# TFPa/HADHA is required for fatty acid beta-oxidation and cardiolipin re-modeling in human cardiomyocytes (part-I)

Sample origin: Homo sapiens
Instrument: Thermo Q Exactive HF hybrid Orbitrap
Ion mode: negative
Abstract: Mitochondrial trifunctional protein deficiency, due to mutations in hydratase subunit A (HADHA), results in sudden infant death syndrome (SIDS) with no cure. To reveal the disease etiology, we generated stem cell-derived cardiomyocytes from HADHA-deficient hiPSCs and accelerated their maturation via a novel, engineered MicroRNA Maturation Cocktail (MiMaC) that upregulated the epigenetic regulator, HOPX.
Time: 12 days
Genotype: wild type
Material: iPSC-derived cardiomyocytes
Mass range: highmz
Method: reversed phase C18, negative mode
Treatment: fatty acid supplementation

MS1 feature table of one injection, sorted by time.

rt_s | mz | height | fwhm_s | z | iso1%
530 | 1616.9186 | 6.7e4 | 10 | - | -
530 | 1601.0087 | 5.8e4 | 5 | - | -
530 | 1573.9111 | 5.4e4 | 4 | 1 | 96
530 | 1587.9854 | 5.1e4 | 2 | - | -
530 | 1463.4758 | 2.3e4 | 2 | - | -
530 | 1517.9670 | 5.3e4 | 6 | - | -
530 | 1627.0238 | 3.8e4 | 1 | - | -
530 | 1484.9801 | 7.7e4 | 4 | - | -
530 | 1634.9546 | 4.7e4 | 2 | - | -
531 | 1593.9427 | 4.4e4 | 3 | - | -
531 | 1224.9149 | 2.8e4 | 5 | - | -
531 | 1551.9487 | 7.2e4 | 2 | - | -
531 | 1595.9642 | 3.0e4 | 2 | 1 | 85
532 | 1516.9632 | 9.8e4 | 6 | - | -
532 | 1659.9878 | 5.2e4 | 3 | - | -
532 | 1487.4882 | 3.0e4 | 2 | - | -
532 | 1437.9797 | 3.0e4 | 2 | - | -
532 | 1563.9930 | 1.2e5 | 7 | 1 | 52
532 | 1477.7898 | 1.2e5 | 3 | 1 | 105
532 | 1639.9712 | 1.0e5 | 3 | - | -
532 | 1657.9867 | 9.2e4 | 5 | - | -
532 | 1478.8381 | 7.5e4 | 3 | - | -
532 | 1497.4830 | 4.8e4 | 3 | 1 | 94
532 | 1680.9725 | 4.6e4 | 6 | 1 | 68
532 | 1478.7321 | 4.4e4 | 4 | - | -
532 | 1479.2958 | 4.0e4 | 5 | 2 | 133
532 | 1492.9530 | 3.7e4 | 6 | - | -
532 | 1731.9863 | 3.7e4 | 2 | 1 | 79
532 | 1478.2320 | 1.1e5 | 5 | - | -
532 | 1539.9828 | 5.0e4 | 3 | 1 | 68
532 | 1635.9494 | 4.5e4 | 4 | - | -
532 | 1606.9709 | 4.0e4 | 4 | - | -
532 | 1684.9975 | 3.3e4 | 4 | - | -
532 | 1279.9889 | 3.3e4 | 4 | - | -
532 | 1278.9799 | 1.7e4 | 4 | - | -
532 | 1597.9648 | 6.6e4 | 4 | - | -
532 | 1518.9708 | 3.8e4 | 2 | - | -
532 | 1627.0272 | 3.7e4 | 3 | - | -
533 | 1561.9580 | 1.0e5 | 7 | - | -
533 | 1619.9485 | 5.0e4 | 2 | - | -
533 | 1664.0080 | 1.2e5 | 5 | - | -
533 | 1479.2342 | 1.2e5 | 5 | - | -
533 | 1479.1916 | 8.9e4 | 5 | - | -
533 | 1667.9742 | 6.7e4 | 5 | - | -
533 | 1484.0253 | 6.4e4 | 4 | 1 | 68
533 | 1745.9978 | 2.5e4 | 2 | - | -
533 | 1621.9648 | 2.1e4 | 5 | - | -
533 | 1603.9849 | 9.6e4 | 5 | - | -
533 | 1649.9822 | 8.6e4 | 6 | - | -
533 | 1658.9916 | 8.4e4 | 6 | - | -
533 | 1435.9899 | 5.8e4 | 5 | - | -
533 | 1679.9651 | 5.5e4 | 4 | - | -
533 | 1651.9869 | 5.4e4 | 3 | - | -
533 | 1598.9686 | 4.9e4 | 4 | - | -
533 | 1603.0037 | 4.8e4 | 5 | - | -
533 | 1669.9594 | 4.3e4 | 5 | - | -
533 | 1414.9856 | 3.6e4 | 4 | - | -
533 | 1660.9694 | 3.6e4 | 5 | - | -
533 | 1510.4945 | 2.4e4 | 2 | - | -
534 | 1413.9801 | 3.9e4 | 5 | - | -
534 | 1655.9404 | 2.1e4 | 1 | - | -
534 | 1608.0179 | 1.3e5 | 6 | 1 | 97
534 | 1433.9867 | 1.2e5 | 5 | 1 | 79
534 | 1610.9932 | 1.1e5 | 5 | 1 | 69
534 | 1665.0101 | 1.0e5 | 5 | 1 | 78
534 | 1650.9867 | 9.6e4 | 4 | - | -
534 | 1604.9847 | 8.4e4 | 3 | 1 | 79
534 | 1666.9805 | 7.4e4 | 5 | - | -
534 | 1642.9365 | 6.7e4 | 6 | 1 | 121
534 | 1600.9198 | 5.7e4 | 1 | - | -
534 | 1601.9987 | 5.2e4 | 5 | - | -
534 | 1509.0431 | 5.1e4 | 4 | - | -
534 | 1593.9972 | 4.7e4 | 5 | 1 | 108
534 | 1668.9686 | 4.1e4 | 5 | - | -
534 | 1691.0159 | 4.1e4 | 2 | - | -
534 | 1671.9665 | 4.0e4 | 4 | - | -
534 | 1683.9711 | 3.8e4 | 2 | - | -
534 | 1725.9560 | 3.7e4 | 2 | 1 | 46
534 | 1566.0004 | 3.3e4 | 4 | 1 | 69
534 | 1675.9985 | 3.2e4 | 5 | 1 | 115
534 | 1620.9431 | 2.9e4 | 4 | - | -
534 | 1298.8977 | 2.8e4 | 4 | - | -
534 | 1270.8686 | 2.5e4 | 1 | - | -
534 | 1700.9171 | 2.5e4 | 2 | - | -
534 | 1373.9494 | 2.3e4 | 1 | - | -
534 | 1743.9526 | 2.3e4 | 4 | - | -
534 | 1739.9755 | 2.1e4 | 1 | - | -
534 | 1695.9485 | 2.1e4 | 2 | - | -
534 | 1626.9321 | 1.9e4 | 1 | - | -
534 | 1547.9934 | 4.7e4 | 6 | 1 | 100
534 | 1661.9612 | 3.9e4 | 1 | - | -
534 | 1685.9943 | 3.8e4 | 2 | 1 | 89
534 | 1733.9872 | 2.2e4 | 2 | - | -
534 | 1722.9604 | 2.0e4 | 4 | 1 | 93
534 | 1747.9683 | 2.1e4 | 1 | - | -
534 | 1407.9672 | 1.8e4 | 1 | - | -
534 | 1630.9964 | 2.2e4 | 6 | - | -
535 | 1686.9897 | 2.4e4 | 2 | - | -
535 | 1697.9375 | 1.7e4 | 2 | - | -
535 | 1724.9490 | 1.7e4 | 3 | - | -
535 | 1670.9616 | 2.7e4 | 6 | - | -
535 | 1551.9378 | 1.9e4 | 1 | - | -
536 | 1748.9752 | 1.9e4 | 2 | - | -
536 | 1705.9842 | 1.7e4 | 2 | - | -
536 | 1690.0154 | 3.9e4 | 4 | 1 | 73
536 | 1629.9987 | 2.5e4 | 6 | - | -
536 | 1683.9931 | 2.4e4 | 2 | - | -
536 | 1456.9782 | 2.1e4 | 3 | - | -
536 | 1591.0086 | 1.8e4 | 2 | - | -
536 | 1549.9915 | 3.9e4 | 3 | - | -
536 | 1606.9582 | 2.5e4 | 2 | - | -
536 | 1685.9920 | 1.9e4 | 2 | - | -
537 | 1550.9977 | 1.8e4 | 4 | - | -
537 | 1441.0016 | 6.7e4 | 6 | 1 | 45
537 | 1486.0203 | 4.2e4 | 6 | - | -
538 | 1610.3761 | 3.6e4 | 3 | - | -
538 | 1620.4044 | 2.4e4 | 3 | - | -
538 | 1634.3935 | 2.4e4 | 3 | - | -
538 | 1612.3722 | 2.1e4 | 3 | - | -
538 | 1639.3926 | 2.1e4 | 3 | 1 | 58
538 | 1618.4046 | 1.8e4 | 3 | 1 | 142
538 | 1439.9987 | 7.1e4 | 6 | - | -
538 | 1635.3944 | 3.6e4 | 3 | 1 | 118
538 | 1487.0217 | 3.6e4 | 5 | - | -
538 | 1482.9887 | 3.5e4 | 3 | - | -
538 | 1611.3725 | 2.7e4 | 4 | - | -
538 | 1608.3762 | 2.5e4 | 3 | 1 | 124
538 | 1621.4045 | 2.0e4 | 3 | - | -
538 | 1613.3735 | 1.6e4 | 4 | 1 | 45
539 | 1466.0156 | 8.5e4 | 6 | 1 | 92
539 | 1409.9891 | 4.5e4 | 6 | 1 | 88
539 | 1488.0045 | 3.2e4 | 7 | 1 | 93
540 | 1350.9539 | 3.5e4 | 7 | - | -
541 | 1349.9510 | 4.0e4 | 7 | - | -
541 | 1493.0379 | 2.6e4 | 6 | - | -
543 | 1532.0548 | 5.8e4 | 6 | 1 | 34
543 | 1492.0340 | 2.7e4 | 5 | - | -
543 | 1554.0417 | 2.0e4 | 6 | - | -
545 | 1397.9490 | 9.2e4 | 4 | 1 | 71
545 | 1472.9641 | 6.2e4 | 8 | - | -
545 | 1552.0304 | 5.6e4 | 6 | 1 | 103
545 | 1437.0088 | 5.3e4 | 8 | 1 | 96
545 | 1613.9947 | 4.2e4 | 5 | 1 | 75
545 | 1412.0034 | 4.2e4 | 5 | 1 | 69
545 | 1481.9218 | 3.5e4 | 3 | 1 | 113
545 | 1590.9418 | 3.1e4 | 3 | - | -
545 | 1521.0604 | 3.0e4 | 7 | 1 | 91
545 | 1506.9473 | 2.7e4 | 4 | - | -
545 | 1607.9722 | 2.2e4 | 3 | - | -
545 | 1445.9461 | 2.0e4 | 6 | 1 | 94
545 | 1610.9799 | 1.8e4 | 2 | - | -
545 | 1428.2071 | 1.7e4 | 6 | - | -
545 | 1507.9374 | 8.9e4 | 5 | 1 | 111
545 | 1531.9672 | 8.1e4 | 5 | 1 | 107
545 | 1512.9682 | 3.9e4 | 5 | 1 | 91
545 | 1599.9710 | 2.8e4 | 8 | - | -
545 | 1272.8840 | 2.3e4 | 5 | 1 | 93
546 | 1592.9090 | 3.4e4 | 6 | - | -
546 | 1640.9929 | 2.3e4 | 2 | - | -
546 | 1553.9366 | 1.8e4 | 2 | - | -
547 | 1530.9339 | 1.8e4 | 6 | - | -
547 | 1514.9772 | 1.8e4 | 3 | - | -
547 | 1636.9809 | 1.7e4 | 5 | - | -
547 | 1638.9555 | 1.6e4 | 6 | - | -
548 | 1640.0092 | 6.8e4 | 4 | - | -
548 | 1543.9791 | 6.3e4 | 6 | - | -
548 | 1615.9572 | 5.2e4 | 4 | 1 | 100
548 | 1619.9332 | 4.6e4 | 7 | - | -
548 | 1593.9122 | 4.0e4 | 4 | 1 | 63
548 | 1626.9877 | 3.9e4 | 5 | - | -
548 | 1439.0196 | 3.6e4 | 8 | - | -
548 | 1633.9866 | 3.5e4 | 5 | - | -
548 | 1591.9164 | 3.3e4 | 4 | - | -
548 | 1600.9813 | 2.9e4 | 8 | - | -
548 | 1573.9631 | 2.3e4 | 8 | 1 | 99
548 | 1610.9603 | 2.0e4 | 3 | - | -
548 | 1656.9684 | 2.0e4 | 6 | - | -
548 | 1697.9666 | 1.7e4 | 3 | 1 | 118
548 | 1551.9856 | 5.6e4 | 6 | 1 | 102
548 | 1555.9496 | 3.4e4 | 6 | - | -
548 | 1492.9527 | 3.4e4 | 4 | 1 | 53
548 | 1603.0221 | 1.7e4 | 1 | - | -
548 | 1515.9854 | 1.8e4 | 6 | - | -
548 | 1662.9904 | 1.7e4 | 5 | - | -
548 | 1674.9287 | 1.7e4 | 3 | 1 | 81
548 | 1641.0144 | 5.3e4 | 5 | - | -
548 | 1517.9670 | 4.3e4 | 8 | 1 | 81
548 | 1620.9308 | 2.8e4 | 7 | 1 | 81
548 | 1655.9646 | 2.2e4 | 4 | - | -
548 | 1497.9745 | 8.4e4 | 7 | 1 | 94
548 | 1625.9836 | 4.0e4 | 6 | - | -
548 | 1634.9936 | 3.2e4 | 6 | - | -
548 | 1454.8018 | 2.5e4 | 5 | 1 | 52
548 | 1628.0027 | 2.2e4 | 4 | - | -
548 | 1681.9755 | 1.8e4 | 3 | - | -
548 | 1538.9878 | 6.7e4 | 6 | 1 | 80
548 | 1579.9843 | 6.0e4 | 7 | 1 | 73
548 | 1544.9828 | 5.9e4 | 6 | 1 | 58
548 | 1617.9484 | 4.5e4 | 6 | - | -
548 | 1491.9496 | 4.2e4 | 5 | - | -
548 | 1553.9701 | 4.2e4 | 6 | - | -
548 | 1454.2294 | 3.4e4 | 6 | 1 | 92
548 | 1556.9437 | 2.8e4 | 5 | - | -
548 | 1637.9609 | 2.6e4 | 6 | - | -
548 | 1657.9667 | 2.2e4 | 6 | - | -
548 | 1608.0027 | 2.0e4 | 6 | - | -
548 | 1700.9384 | 1.8e4 | 3 | - | -
548 | 1596.9414 | 1.6e4 | 2 | 1 | 66
548 | 1575.9260 | 1.6e4 | 7 | - | -
549 | 1602.0128 | 2.0e4 | 6 | - | -
549 | 1701.9555 | 1.8e4 | 6 | 1 | 84
550 | 1484.0425 | 1.3e5 | 5 | - | -
550 | 1618.9314 | 4.4e4 | 6 | - | -
550 | 1645.9529 | 3.3e4 | 7 | 1 | 67
550 | 1554.9583 | 3.1e4 | 6 | - | -
550 | 1519.9764 | 2.4e4 | 7 | - | -
550 | 1567.0093 | 2.1e4 | 4 | - | -
550 | 1661.9974 | 2.0e4 | 3 | - | -
550 | 1699.9495 | 1.8e4 | 3 | - | -
550 | 1628.0248 | 1.7e4 | 3 | 1 | 71
550 | 1683.9874 | 1.6e4 | 2 | 1 | 98
550 | 1667.0300 | 3.7e4 | 5 | - | -
550 | 1651.9993 | 2.9e4 | 5 | - | -
550 | 1635.9832 | 2.3e4 | 2 | - | -
550 | 1664.9691 | 1.9e4 | 4 | - | -
550 | 1576.9368 | 1.7e4 | 2 | - | -
550 | 1660.0052 | 2.8e4 | 4 | 1 | 76
550 | 1584.0165 | 1.2e5 | 6 | 1 | 98
550 | 1586.9897 | 1.1e5 | 5 | - | -
550 | 1523.9910 | 5.1e4 | 6 | 1 | 85
550 | 1569.9990 | 4.8e4 | 4 | 1 | 88
550 | 1298.9011 | 4.6e4 | 5 | 1 | 80
550 | 1565.0033 | 4.4e4 | 6 | 1 | 86
550 | 1641.9885 | 4.0e4 | 6 | 1 | 119
550 | 1578.0029 | 4.0e4 | 6 | 1 | 94
550 | 1485.0451 | 3.3e4 | 4 | 1 | 64
550 | 1653.0040 | 2.7e4 | 5 | 1 | 63
550 | 1606.9996 | 2.5e4 | 6 | - | -
550 | 1663.9862 | 2.1e4 | 6 | - | -
550 | 1610.0148 | 2.1e4 | 1 | - | -
550 | 1480.8116 | 1.9e4 | 4 | - | -
550 | 1647.9587 | 1.9e4 | 5 | - | -
551 | 1666.0238 | 4.0e4 | 5 | - | -
551 | 1644.9527 | 3.2e4 | 6 | - | -
551 | 1668.9953 | 2.3e4 | 5 | 1 | 97
551 | 1602.9417 | 1.7e4 | 5 | 1 | 55
551 | 1480.2494 | 1.7e4 | 2 | 1 | 110
551 | 1587.9909 | 8.6e4 | 5 | - | -
551 | 1611.0384 | 3.3e4 | 5 | - | -
551 | 1668.0167 | 2.6e4 | 5 | - | -
551 | 1589.9980 | 2.0e4 | 6 | - | -
552 | 1510.0561 | 3.6e4 | 6 | - | -
552 | 1606.0038 | 2.9e4 | 6 | - | -
552 | 1588.9939 | 4.6e4 | 6 | - | -
552 | 1266.9408 | 2.1e4 | 5 | - | -
553 | 1610.0372 | 3.3e4 | 4 | - | -
553 | 1613.0119 | 2.8e4 | 6 | - | -
554 | 1292.9579 | 2.8e4 | 4 | 1 | 106
554 | 1437.0081 | 2.8e4 | 7 | - | -
554 | 1267.9470 | 2.1e4 | 5 | 1 | 45
554 | 1612.0380 | 1.9e4 | 5 | - | -
554 | 1670.9799 | 1.6e4 | 5 | - | -
554 | 1223.9161 | 2.9e4 | 6 | 1 | 69
556 | 1222.9140 | 2.9e4 | 6 | - | -
556 | 1684.3948 | 1.7e4 | 3 | - | -
556 | 1692.4272 | 1.7e4 | 3 | 1 | 108
556 | 1465.0355 | 2.2e4 | 7 | 1 | 46
556 | 1442.0149 | 2.5e4 | 7 | - | -
556 | 1710.4149 | 1.7e4 | 4 | 1 | 89
557 | 1485.0039 | 1.7e4 | 5 | - | -
557 | 1463.0244 | 4.4e4 | 6 | 1 | 83
557 | 1443.0180 | 2.3e4 | 6 | - | -
559 | 1488.0358 | 1.7e4 | 11 | 1 | 89
559 | 1468.0341 | 1.6e4 | 7 | 1 | 93
560 | 1533.0662 | 2.7e4 | 10 | 1 | 45
561 | 1532.0617 | 2.7e4 | 13 | - | -
562 | 1351.9670 | 3.1e4 | 6 | 1 | 90
562 | 1439.0235 | 2.2e4 | 7 | - | -
563 | 1399.9654 | 1.0e5 | 6 | - | -
563 | 1484.9407 | 4.3e4 | 5 | - | -
563 | 1380.9926 | 3.9e4 | 6 | 1 | 29
563 | 1486.9341 | 1.8e4 | 5 | - | -
564 | 1400.9690 | 7.8e4 | 6 | 1 | 57
564 | 1509.9562 | 5.2e4 | 6 | 1 | 135
564 | 1483.9386 | 4.9e4 | 5 | - | -
564 | 1507.9689 | 4.5e4 | 4 | 1 | 93
564 | 1533.9983 | 4.2e4 | 6 | 1 | 97
564 | 1485.9369 | 3.3e4 | 5 | - | -
564 | 1589.9958 | 2.2e4 | 6 | 1 | 85
564 | 1568.9145 | 1.8e4 | 4 | 1 | 83
564 | 1440.0331 | 1.7e4 | 8 | - | -
564 | 1592.9628 | 1.7e4 | 5 | 1 | 79
565 | 1616.0104 | 1.6e4 | 6 | - | -
565 | 1434.0285 | 3.8e4 | 6 | 1 | 26
565 | 1519.9807 | 1.8e4 | 6 | 1 | 87
565 | 1523.0727 | 3.0e4 | 6 | - | -
565 | 1493.9641 | 1.8e4 | 7 | 1 | 81
566 | 1514.9861 | 1.8e4 | 5 | - | -
566 | 1535.9743 | 4.2e4 | 6 | 1 | 135
566 | 1524.0775 | 2.6e4 | 6 | 1 | 50
567 | 1560.0184 | 3.4e4 | 6 | - | -
569 | 1561.0222 | 2.9e4 | 6 | - | -
569 | 1504.0272 | 1.2e5 | 6 | 1 | 84
569 | 1561.9987 | 2.5e4 | 6 | 1 | 134
570 | 1484.0518 | 1.3e5 | 6 | 1 | 35
571 | 1508.0617 | 9.0e4 | 6 | 1 | 88
571 | 1530.0444 | 3.1e4 | 6 | 1 | 87
572 | 1785.4334 | 2.0e4 | 3 | - | -
573 | 1300.9181 | 2.8e4 | 4 | 1 | 82
583 | 1427.9970 | 2.3e4 | 6 | 1 | 86
584 | 1406.0138 | 5.8e4 | 6 | 1 | 82
584 | 1454.0119 | 5.3e4 | 7 | 1 | 72
585 | 1434.0369 | 4.4e4 | 6 | - | -
585 | 1432.0300 | 1.1e5 | 7 | - | -
586 | 1433.0336 | 9.4e4 | 6 | - | -
587 | 1481.0325 | 3.7e4 | 7 | - | -
587 | 1458.0455 | 1.0e5 | 6 | 1 | 92
587 | 1484.0602 | 4.3e4 | 7 | - | -
587 | 1480.0296 | 4.2e4 | 7 | - | -
587 | 1486.0675 | 2.0e4 | 6 | 1 | 38
587 | 1506.0426 | 1.9e4 | 7 | 1 | 77
588 | 1485.0642 | 3.8e4 | 7 | - | -
604 | 1408.0279 | 2.0e4 | 5 | 1 | 82
622 | 1214.0369 | 4.2e4 | 4 | 1 | 86
632 | 1241.0545 | 1.7e4 | 4 | - | -
632 | 1240.0509 | 1.8e4 | 4 | - | -
639 | 1240.0506 | 2.3e4 | 4 | 1 | 88
642 | 1675.2212 | 2.6e4 | 8 | - | -
642 | 1676.2247 | 2.8e4 | 10 | 1 | 61
644 | 1216.0519 | 6.2e4 | 4 | - | -
644 | 1217.0552 | 5.5e4 | 4 | - | -
645 | 1218.0573 | 2.8e4 | 4 | - | -
656 | 1554.2274 | 3.0e4 | 4 | 1 | 103
666 | 1218.0674 | 4.0e4 | 4 | 1 | 85
685 | 1370.1373 | 6.0e4 | 21 | - | -
685 | 1373.1415 | 2.6e4 | 20 | - | -
685 | 1207.8907 | 2.0e4 | 33 | - | -
685 | 1225.9172 | 2.4e4 | 48 | - | -
687 | 1222.9138 | 7.2e4 | 48 | 1 | 96
687 | 1248.9354 | 3.8e4 | 34 | - | -
687 | 1249.9360 | 2.8e4 | 34 | - | -
688 | 1250.9379 | 2.1e4 | 9 | - | -
688 | 1337.9992 | 2.0e4 | 33 | - | -
689 | 1372.1406 | 4.6e4 | 28 | - | -
689 | 1294.9523 | 2.3e4 | 46 | 1 | 90
689 | 1336.9995 | 1.9e4 | 44 | - | -
694 | 1342.1820 | 2.1e4 | 4 | 1 | 114
696 | 1344.1939 | 2.1e4 | 4 | 1 | 95
705 | 1388.2247 | 2.0e4 | 6 | 1 | 103
707 | 1223.9973 | 2.4e4 | 3 | 1 | 94
708 | 1472.1967 | 1.7e4 | 3 | 1 | 114
709 | 1446.1809 | 1.8e4 | 4 | 1 | 108
711 | 1468.1656 | 2.6e4 | 3 | 1 | 112
711 | 1494.1823 | 2.3e4 | 3 | 1 | 107
713 | 1410.2460 | 2.8e4 | 3 | 1 | 115
714 | 1412.2596 | 4.2e4 | 2 | 1 | 81
714 | 1547.2125 | 2.1e4 | 3 | - | -
715 | 1300.0043 | 3.9e4 | 2 | - | -
715 | 1310.0334 | 1.9e4 | 2 | 1 | 101
715 | 1388.2191 | 1.6e4 | 2 | 1 | 91
715 | 1301.0049 | 3.3e4 | 2 | 1 | 68
717 | 1537.2893 | 1.7e4 | 3 | 1 | 104
718 | 1445.1719 | 1.2e5 | 2 | 1 | 55
718 | 1470.1808 | 1.1e5 | 2 | 1 | 107
718 | 1496.2010 | 5.9e4 | 2 | 1 | 113
718 | 1456.2875 | 3.6e4 | 4 | 1 | 114
718 | 1442.2754 | 2.6e4 | 4 | 1 | 113
719 | 1221.9820 | 6.2e4 | 2 | 1 | 85
719 | 1284.8872 | 2.4e4 | 7 | - | -
719 | 1261.8898 | 2.4e4 | 6 | 1 | 58
719 | 1216.8560 | 1.7e4 | 13 | - | -
720 | 1297.9509 | 2.7e4 | 7 | - | -
720 | 1548.2272 | 2.2e4 | 3 | 1 | 98
720 | 1308.9716 | 1.9e4 | 4 | - | -
721 | 1459.3036 | 2.2e4 | 3 | 1 | 44
722 | 1371.9476 | 1.8e4 | 14 | - | -
722 | 1252.9042 | 3.7e4 | 13 | - | -
722 | 1258.8919 | 3.3e4 | 7 | 1 | 107
722 | 1265.0242 | 9.8e4 | 2 | - | -
722 | 1297.9864 | 8.9e4 | 2 | 1 | 89
722 | 1282.8767 | 4.4e4 | 13 | - | -
722 | 1226.9234 | 3.2e4 | 12 | - | -
722 | 1240.0436 | 1.9e4 | 6 | - | -
722 | 1325.0130 | 1.8e4 | 2 | 1 | 91
723 | 1236.1059 | 1.1e5 | 2 | 1 | 89
723 | 1498.2148 | 4.6e4 | 2 | 1 | 109
723 | 1222.0901 | 4.3e4 | 2 | 1 | 115
723 | 1212.0634 | 4.0e4 | 2 | 1 | 115
723 | 1472.1985 | 3.9e4 | 2 | 1 | 103
723 | 1266.0315 | 2.5e4 | 2 | - | -
723 | 1591.2431 | 1.7e4 | 2 | - | -
724 | 1610.2552 | 2.0e4 | 2 | - | -
725 | 1517.6461 | 2.4e4 | 13 | - | -
725 | 1373.9501 | 1.7e4 | 14 | - | -
725 | 1609.2514 | 1.7e4 | 2 | - | -
726 | 1341.1387 | 2.1e4 | 2 | - | -
726 | 1268.9088 | 1.7e4 | 8 | - | -
726 | 1524.3488 | 1.6e4 | 2 | 1 | 103
726 | 1294.9512 | 1.3e5 | 15 | 1 | 105
726 | 1338.9973 | 9.1e4 | 15 | - | -
